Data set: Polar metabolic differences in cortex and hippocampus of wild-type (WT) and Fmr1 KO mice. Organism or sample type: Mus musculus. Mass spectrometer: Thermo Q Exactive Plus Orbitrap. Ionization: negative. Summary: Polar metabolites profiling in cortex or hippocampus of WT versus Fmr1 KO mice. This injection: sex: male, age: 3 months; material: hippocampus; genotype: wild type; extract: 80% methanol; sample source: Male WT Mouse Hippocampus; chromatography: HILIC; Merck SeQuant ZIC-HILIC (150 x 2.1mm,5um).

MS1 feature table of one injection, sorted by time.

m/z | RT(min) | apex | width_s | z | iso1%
136.990 | 4.15 | 1.5e5 | 19 | - | -
304.045 | 4.15 | 7.1e4 | 29 | - | -
76.969 | 4.17 | 4.0e5 | 11 | - | -
92.024 | 4.17 | 2.5e5 | 34 | - | -
222.077 | 4.17 | 1.4e5 | 32 | - | -
124.051 | 4.17 | 9.7e4 | 11 | - | -
89.023 | 4.19 | 5.1e5 | 9 | - | -
134.041 | 4.19 | 2.8e5 | 10 | - | -
213.016 | 4.19 | 8.1e4 | 20 | - | -
164.985 | 4.19 | 6.4e4 | 19 | - | -
378.123 | 4.19 | 6.2e4 | 19 | - | -
87.007 | 4.22 | 5.0e5 | 10 | - | -
115.075 | 4.22 | 3.5e5 | 49 | - | -
130.040 | 4.22 | 2.3e5 | 10 | - | -
131.035 | 4.22 | 1.8e5 | 7 | - | -
157.051 | 4.22 | 1.8e5 | 16 | - | -
133.051 | 4.22 | 1.2e5 | 17 | - | -
122.035 | 4.22 | 1.0e5 | 9 | - | -
225.088 | 4.22 | 9.3e4 | 30 | - | -
162.066 | 4.22 | 9.2e4 | 10 | - | -
135.055 | 4.22 | 6.0e4 | 32 | - | -
238.108 | 4.22 | 5.8e4 | 100 | - | -
103.039 | 4.24 | 4.8e5 | 17 | - | -
129.091 | 4.24 | 3.2e5 | 284 | - | -
128.941 | 4.24 | 2.6e5 | 16 | - | -
493.186 | 4.24 | 1.2e5 | 22 | - | -
130.938 | 4.24 | 8.4e4 | 14 | - | -
93.008 | 4.24 | 6.2e4 | 32 | - | -
108.038 | 4.24 | 5.5e4 | 26 | - | -
95.024 | 4.24 | 5.0e4 | 20 | - | -
485.200 | 4.25 | 1.0e5 | 23 | - | -
223.075 | 4.26 | 8.2e4 | 21 | - | -
549.647 | 4.26 | 7.3e4 | 20 | - | -
218.113 | 4.26 | 6.8e4 | 6 | - | -
466.102 | 4.26 | 5.0e4 | 23 | 1 | 18
208.028 | 4.26 | 5.0e4 | 23 | - | -
325.108 | 4.27 | 1.2e5 | 34 | 1 | 22
258.146 | 4.29 | 2.0e5 | 27 | - | -
237.055 | 4.29 | 9.8e4 | 30 | - | -
218.122 | 4.29 | 6.9e4 | 30 | - | -
344.146 | 4.29 | 6.1e4 | 67 | - | -
327.062 | 4.29 | 7.2e4 | 25 | - | -
188.092 | 4.31 | 1.3e5 | 47 | - | -
131.035 | 4.31 | 9.8e4 | 13 | - | -
218.094 | 4.31 | 5.2e4 | 6 | - | -
200.002 | 4.34 | 1.1e5 | 19 | - | -
728.153 | 4.34 | 1.0e5 | 34 | - | -
155.045 | 4.34 | 6.2e4 | 23 | - | -
462.192 | 4.34 | 8.4e4 | 36 | 1 | 23
322.077 | 4.36 | 1.7e5 | 33 | - | -
147.029 | 4.36 | 6.5e4 | 24 | - | -
189.033 | 4.38 | 1.5e5 | 23 | - | -
151.006 | 4.38 | 5.1e4 | 26 | - | -
437.214 | 4.41 | 2.6e5 | 30 | - | -
240.085 | 4.41 | 8.1e4 | 29 | - | -
321.081 | 4.41 | 4.9e4 | 30 | - | -
71.012 | 4.43 | 3.2e5 | 10 | - | -
129.018 | 4.43 | 2.5e5 | 37 | - | -
146.081 | 4.43 | 2.2e5 | 46 | - | -
445.200 | 4.43 | 7.6e4 | 27 | - | -
218.094 | 4.43 | 7.6e4 | 7 | - | -
219.101 | 4.43 | 6.1e4 | 43 | - | -
438.218 | 4.44 | 5.1e4 | 27 | - | -
281.099 | 4.48 | 1.2e5 | 3 | - | -
215.103 | 4.48 | 7.2e4 | 46 | - | -
185.012 | 4.50 | 1.4e5 | 24 | - | -
148.050 | 4.53 | 1.8e5 | 9 | - | -
110.977 | 4.53 | 9.7e4 | 4 | - | -
110.035 | 4.53 | 8.2e4 | 7 | - | -
95.024 | 4.53 | 7.1e4 | 6 | - | -
249.055 | 4.53 | 7.1e4 | 26 | - | -
131.070 | 4.53 | 5.9e4 | 60 | - | -
86.023 | 4.53 | 5.7e4 | 42 | - | -
125.034 | 4.53 | 5.0e4 | 10 | - | -
76.969 | 4.55 | 4.2e5 | 7 | - | -
330.087 | 4.55 | 8.4e4 | 14 | - | -
244.100 | 4.55 | 7.0e4 | 42 | - | -
202.072 | 4.55 | 6.9e4 | 40 | - | -
96.055 | 4.55 | 5.0e4 | 6 | - | -
89.023 | 4.58 | 6.1e5 | 17 | 1 | 4
71.012 | 4.58 | 4.3e5 | 9 | - | -
73.028 | 4.58 | 3.6e5 | 22 | - | -
129.018 | 4.58 | 3.3e5 | 10 | - | -
145.051 | 4.58 | 3.1e5 | 9 | - | -
130.040 | 4.58 | 2.5e5 | 7 | - | -
131.035 | 4.58 | 2.2e5 | 7 | - | -
133.050 | 4.58 | 1.2e5 | 7 | - | -
144.056 | 4.58 | 1.1e5 | 6 | - | -
175.062 | 4.58 | 1.1e5 | 7 | - | -
79.956 | 4.58 | 1.1e5 | 12 | - | -
147.066 | 4.58 | 1.0e5 | 9 | - | -
162.066 | 4.58 | 1.0e5 | 7 | - | -
122.035 | 4.58 | 8.7e4 | 6 | - | -
124.050 | 4.58 | 8.7e4 | 6 | - | -
101.023 | 4.58 | 8.3e4 | 75 | - | -
198.078 | 4.58 | 8.3e4 | 6 | - | -
146.071 | 4.58 | 8.1e4 | 7 | - | -
213.089 | 4.58 | 7.5e4 | 7 | - | -
111.978 | 4.58 | 6.9e4 | 16 | - | -
216.088 | 4.58 | 6.8e4 | 9 | - | -
177.077 | 4.58 | 6.8e4 | 6 | - | -
93.008 | 4.58 | 6.0e4 | 7 | - | -
138.066 | 4.58 | 5.1e4 | 13 | - | -
88.039 | 4.60 | 4.5e5 | 46 | - | -
144.029 | 4.60 | 9.4e4 | 24 | - | -
102.000 | 4.62 | 6.9e4 | 7 | - | -
251.079 | 4.63 | 1.2e5 | 22 | - | -
71.012 | 4.65 | 3.9e5 | 12 | - | -
95.951 | 4.65 | 1.4e5 | 17 | - | -
188.056 | 4.65 | 9.7e4 | 39 | - | -
167.016 | 4.65 | 6.1e4 | 12 | - | -
155.001 | 4.65 | 6.0e4 | 23 | - | -
221.030 | 4.65 | 5.9e4 | 20 | - | -
112.979 | 4.65 | 5.7e4 | 20 | - | -
112.970 | 4.67 | 2.6e5 | 19 | - | -
166.009 | 4.67 | 8.5e4 | 13 | - | -
164.057 | 4.67 | 5.8e4 | 23 | - | -
167.001 | 4.70 | 1.2e5 | 22 | - | -
94.037 | 4.70 | 1.2e5 | 198 | - | -
79.956 | 4.70 | 1.2e5 | 4 | - | -
111.008 | 4.70 | 5.6e4 | 37 | - | -
142.050 | 4.72 | 1.4e5 | 43 | - | -
166.009 | 4.72 | 9.3e4 | 9 | - | -
243.135 | 4.72 | 5.4e4 | 21 | - | -
484.155 | 4.72 | 5.1e4 | 17 | 1 | 27
470.159 | 4.74 | 9.6e4 | 16 | - | -
161.008 | 4.74 | 7.7e4 | 37 | - | -
107.035 | 4.77 | 5.7e5 | 10 | - | -
129.018 | 4.77 | 4.4e5 | 12 | - | -
132.056 | 4.77 | 3.7e5 | 11 | - | -
145.051 | 4.77 | 2.3e5 | 9 | - | -
91.029 | 4.77 | 2.1e5 | 7 | - | -
121.051 | 4.77 | 1.7e5 | 9 | - | -
120.056 | 4.77 | 1.6e5 | 9 | - | -
148.051 | 4.77 | 1.3e5 | 11 | - | -
186.078 | 4.77 | 1.1e5 | 9 | - | -
134.035 | 4.77 | 1.1e5 | 9 | - | -
122.035 | 4.77 | 9.6e4 | 10 | - | -
136.050 | 4.77 | 8.8e4 | 10 | - | -
107.024 | 4.77 | 7.9e4 | 9 | - | -
189.077 | 4.77 | 7.5e4 | 7 | - | -
144.056 | 4.77 | 7.2e4 | 9 | - | -
162.066 | 4.77 | 7.0e4 | 6 | - | -
108.019 | 4.77 | 6.3e4 | 13 | - | -
124.050 | 4.77 | 5.6e4 | 12 | - | -
105.045 | 4.79 | 1.2e5 | 13 | - | -
111.015 | 4.79 | 1.1e5 | 9 | - | -
178.009 | 4.79 | 6.7e4 | 10 | - | -
279.039 | 4.82 | 5.7e5 | 23 | - | -
327.085 | 4.82 | 1.4e5 | 43 | - | -
118.040 | 4.82 | 1.3e5 | 16 | - | -
166.010 | 4.82 | 1.3e5 | 10 | - | -
169.061 | 4.82 | 7.3e4 | 32 | - | -
111.007 | 4.82 | 6.7e4 | 6 | - | -
195.066 | 4.82 | 6.2e4 | 33 | - | -
133.040 | 4.82 | 4.9e4 | 7 | - | -
281.018 | 4.82 | 7.0e4 | 23 | - | -
147.044 | 4.84 | 4.5e5 | 19 | 1 | 9
306.058 | 4.84 | 2.3e5 | 26 | - | -
190.017 | 4.84 | 2.0e5 | 24 | - | -
79.956 | 4.84 | 1.1e5 | 9 | - | -
434.088 | 4.84 | 8.1e4 | 17 | - | -
173.008 | 4.84 | 7.6e4 | 19 | - | -
112.039 | 4.84 | 7.5e4 | 39 | - | -
525.088 | 4.84 | 5.5e4 | 17 | 1 | 29
583.270 | 4.84 | 5.3e4 | 20 | 1 | 33
99.007 | 4.84 | 5.1e4 | 57 | - | -
408.141 | 4.84 | 3.9e5 | 14 | 1 | 21
454.150 | 4.84 | 1.4e5 | 23 | - | -
265.044 | 4.86 | 4.1e5 | 24 | - | -
143.107 | 4.86 | 3.9e5 | 75 | - | -
129.018 | 4.86 | 3.9e5 | 30 | 1 | 8
200.056 | 4.86 | 2.1e5 | 23 | - | -
281.036 | 4.86 | 2.0e5 | 23 | - | -
106.980 | 4.86 | 1.8e5 | 29 | - | -
130.086 | 4.86 | 1.6e5 | 6 | - | -
167.016 | 4.86 | 1.2e5 | 13 | - | -
356.030 | 4.86 | 6.5e4 | 21 | - | -
124.006 | 4.86 | 6.1e4 | 24 | - | -
430.123 | 4.86 | 5.6e4 | 12 | 1 | 20
145.013 | 4.86 | 5.4e4 | 26 | - | -
130.050 | 4.89 | 4.3e5 | 40 | - | -
274.112 | 4.89 | 1.7e5 | 67 | - | -
184.960 | 4.89 | 1.6e5 | 190 | - | -
157.051 | 4.89 | 1.2e5 | 14 | - | -
569.254 | 4.89 | 9.9e4 | 23 | 1 | 30
152.034 | 4.89 | 9.8e4 | 23 | - | -
555.238 | 4.89 | 9.1e4 | 24 | - | -
280.042 | 4.89 | 7.3e4 | 22 | - | -
146.045 | 4.89 | 6.9e4 | 49 | - | -
101.944 | 4.89 | 6.2e4 | 6 | - | -
140.034 | 4.89 | 5.8e4 | 20 | - | -
103.998 | 4.89 | 5.8e4 | 37 | - | -
84.008 | 4.89 | 5.2e4 | 7 | - | -
494.122 | 4.89 | 4.6e5 | 23 | - | -
509.114 | 4.89 | 2.7e5 | 17 | 1 | 21
425.120 | 4.91 | 5.7e5 | 17 | - | -
189.003 | 4.91 | 2.9e5 | 36 | - | -
190.071 | 4.91 | 1.6e5 | 36 | - | -
130.040 | 4.91 | 1.4e5 | 6 | - | -
